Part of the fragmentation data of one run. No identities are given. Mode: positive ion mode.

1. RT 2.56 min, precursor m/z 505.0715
strong (>30%): 229.0505
medium (5-30%): 86.0571 136.0134 230.0531 249.0460

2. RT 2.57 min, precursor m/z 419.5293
strong (>30%): 230.0051 337.0646
medium (5-30%): 155.0092 183.0627 212.9856 217.0318 231.0065 245.0134 365.0468 399.0147

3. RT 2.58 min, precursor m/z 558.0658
strong (>30%): 263.0154 360.0226
medium (5-30%): 264.0182 361.0251
weak (<5%): 171.0689

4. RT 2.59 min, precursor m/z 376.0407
strong (>30%): 120.0225 229.0438 376.0406
medium (5-30%): 86.0544 217.0279 230.0466 245.0092

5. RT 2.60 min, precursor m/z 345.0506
strong (>30%): 110.0167 116.0130 178.0457 223.0450 229.0420 251.0266
medium (5-30%): 86.0536 165.9790 183.0596 252.0287

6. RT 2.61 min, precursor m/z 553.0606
strong (>30%): 229.0414 326.0462 360.0143
medium (5-30%): 86.0537 200.0403 228.0213 263.0096 327.0489
weak (<5%): 155.0420 325.0282

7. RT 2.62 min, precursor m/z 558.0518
strong (>30%): 360.0137
medium (5-30%): 263.0092 361.0158

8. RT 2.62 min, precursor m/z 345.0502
strong (>30%): 110.0164 116.0130 223.0449 229.0410 251.0258
medium (5-30%): 86.0537 178.0458 217.0419 230.0451 252.0285

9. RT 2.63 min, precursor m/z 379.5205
strong (>30%): 102.0038 118.0279 120.0216 143.0479 171.0288 217.0261 226.9910 245.0073 268.0326 344.0122

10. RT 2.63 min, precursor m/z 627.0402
strong (>30%): 155.0052 229.0417 383.0394 627.0393
medium (5-30%): 120.0214 127.0237 217.0258 245.0074 286.0345 384.0420

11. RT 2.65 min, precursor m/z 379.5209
strong (>30%): 102.0044 118.0277 120.0219 143.0473 171.0282 217.0261 226.9906 245.0073 268.0339 344.0125

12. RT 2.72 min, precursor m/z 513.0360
strong (>30%): 244.9942
medium (5-30%): 84.0030 120.0220 171.0661 199.0468 217.0281 226.9918 245.9972 342.0141 455.0414

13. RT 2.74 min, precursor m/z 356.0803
strong (>30%): 154.0840 239.0587 243.0533 356.0810
medium (5-30%): 86.0534 98.0481 132.0362 197.0663 211.0797 244.0572

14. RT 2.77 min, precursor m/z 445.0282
strong (>30%): 136.0094 229.0440 235.0298 383.0429 399.0089
medium (5-30%): 155.0058 217.0276 245.0096 263.0118 286.0377

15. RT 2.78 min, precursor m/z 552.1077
strong (>30%): 211.0416 229.0435 552.1068
medium (5-30%): 86.0538 183.0611 230.0031 230.0448 324.0709 326.0486 342.0729

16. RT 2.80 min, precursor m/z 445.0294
strong (>30%): 136.0099 229.0439 235.0309 383.0443 399.0094
medium (5-30%): 155.0062 217.0284 245.0114 263.0134 286.0383

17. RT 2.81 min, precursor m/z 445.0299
strong (>30%): 136.0096 229.0448 235.0328 383.0425 399.0122
medium (5-30%): 116.0150 155.0076 217.0299 245.0109 263.0102

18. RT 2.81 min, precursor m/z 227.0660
strong (>30%): 86.0552 227.0672
medium (5-30%): 112.9797 114.0357 154.0863 181.0143 182.0661 199.0848
weak (<5%): 87.0553 136.0094

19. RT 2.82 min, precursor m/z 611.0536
strong (>30%): 244.9955
medium (5-30%): 86.0545 120.0232 169.0521 197.0334 245.9984 295.0467 296.0536 395.0758 583.0433

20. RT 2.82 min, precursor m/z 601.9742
strong (>30%): 116.0148 217.0291 245.0103 339.9693 360.0182 458.9849 486.9648
medium (5-30%): 120.0231 167.0013 361.0198

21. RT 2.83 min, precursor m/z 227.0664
strong (>30%): 86.0544 227.0665
medium (5-30%): 114.0348 154.0853 181.0116 182.0656 199.0886
weak (<5%): 115.0373 183.0781 200.0907

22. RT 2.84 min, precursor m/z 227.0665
strong (>30%): 86.0540 227.0665
medium (5-30%): 114.0387 154.0899 182.0671 199.0822 211.0039
weak (<5%): 87.0552 162.0360 183.0754

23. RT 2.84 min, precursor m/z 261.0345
strong (>30%): 120.0227 261.0344
medium (5-30%): 86.0558 103.0047 105.0191 121.0237 188.0513 216.0348 233.0526
weak (<5%): 114.0376

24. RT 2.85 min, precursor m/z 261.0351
strong (>30%): 120.0234 261.0349
medium (5-30%): 86.0552 114.0363 121.0274 170.0220 188.0523 216.0354 233.0536
weak (<5%): 132.0165

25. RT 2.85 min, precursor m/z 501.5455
strong (>30%): 86.0551 136.0106 185.0762 213.0574 229.0452 383.0452
medium (5-30%): 120.0234 217.0297 245.0116 399.0120

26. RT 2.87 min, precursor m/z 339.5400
strong (>30%): 116.0146 212.0166
medium (5-30%): 86.0550 183.0021 185.0179 194.9986 213.0198 222.9815 280.0482 325.0492

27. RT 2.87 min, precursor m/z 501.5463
strong (>30%): 86.0555 136.0115 185.0759 229.0453 383.0453
medium (5-30%): 120.0225 213.0584 217.0295 245.0097 399.0119

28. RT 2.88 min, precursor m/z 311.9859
strong (>30%): 294.9670 311.9843
medium (5-30%): 129.0071 145.9897 156.0066 168.0007 187.9806 194.0026 194.0224 295.9671

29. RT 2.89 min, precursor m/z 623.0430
strong (>30%): 229.0457
medium (5-30%): 212.0015 230.0481 281.0143 308.9965 326.0522 395.0015 440.0389 606.0226 607.0248

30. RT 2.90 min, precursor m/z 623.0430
strong (>30%): 229.0462
medium (5-30%): 86.0559 212.0021 230.0485 281.0158 326.0525 344.0171 395.0027 440.0397 606.0239

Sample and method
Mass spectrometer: maXis
Run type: blank
Method: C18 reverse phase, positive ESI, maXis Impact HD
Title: HMP cultures full set
